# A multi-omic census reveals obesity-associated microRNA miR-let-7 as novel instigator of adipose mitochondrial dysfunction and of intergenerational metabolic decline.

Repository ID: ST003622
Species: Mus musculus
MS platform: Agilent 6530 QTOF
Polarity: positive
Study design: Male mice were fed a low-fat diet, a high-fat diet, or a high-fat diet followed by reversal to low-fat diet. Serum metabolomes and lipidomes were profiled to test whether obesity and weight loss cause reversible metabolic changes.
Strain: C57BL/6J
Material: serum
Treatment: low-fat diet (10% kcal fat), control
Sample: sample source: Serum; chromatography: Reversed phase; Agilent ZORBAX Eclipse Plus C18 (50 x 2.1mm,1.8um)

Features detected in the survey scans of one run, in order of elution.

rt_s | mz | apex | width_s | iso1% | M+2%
84 | 200.031 | 2.1e3 | 1 | - | -
84 | 258.981 | 1.8e3 | 2 | - | -
84 | 126.021 | 1.7e3 | 6 | - | -
84 | 472.987 | 1.6e3 | 5 | - | -
84 | 81.521 | 1.1e3 | 4 | - | -
84 | 356.948 | 1.0e3 | 5 | - | -
84 | 335.973 | 7.1e2 | 2 | - | -
84 | 405.025 | 2.2e3 | 5 | - | -
84 | 74.061 | 1.5e3 | 2 | - | -
84 | 131.034 | 1.4e3 | 3 | - | -
84 | 570.957 | 9.3e2 | 2 | - | -
84 | 686.996 | 6.8e2 | 4 | - | -
84 | 665.015 | 3.7e3 | 3 | 24 | -
84 | 252.973 | 3.3e3 | 4 | - | -
84 | 334.968 | 1.8e3 | 4 | - | -
84 | 238.003 | 1.6e3 | 2 | - | -
84 | 879.023 | 1.5e3 | 3 | 39 | -
84 | 466.981 | 1.5e3 | 4 | - | -
84 | 901.004 | 1.3e3 | 2 | - | -
84 | 120.066 | 1.1e3 | 8 | - | -
84 | 118.174 | 9.1e2 | 14 | - | -
84 | 351.051 | 8.8e2 | 2 | - | -
84 | 309.145 | 7.4e2 | 2 | - | -
84 | 910.964 | 7.2e2 | 2 | - | -
85 | 111.008 | 2.5e3 | 2 | - | -
85 | 674.970 | 2.2e3 | 3 | 30 | -
85 | 548.977 | 1.6e3 | 3 | - | -
85 | 43.019 | 1.5e3 | 2 | - | -
85 | 176.104 | 1.4e3 | 3 | - | -
85 | 659.003 | 1.0e3 | 3 | 43 | -
85 | 436.981 | 8.9e2 | 2 | - | -
85 | 344.928 | 8.4e2 | 3 | - | -
85 | 244.093 | 6.7e2 | 3 | - | -
85 | 469.106 | 4.1e3 | 2 | - | -
85 | 637.017 | 2.2e3 | 3 | - | -
85 | 444.996 | 1.9e3 | 4 | 26 | -
85 | 330.053 | 1.8e3 | 1 | - | -
85 | 491.089 | 1.7e3 | 3 | - | -
85 | 136.508 | 1.6e3 | 5 | - | -
85 | 123.066 | 1.5e3 | 3 | - | -
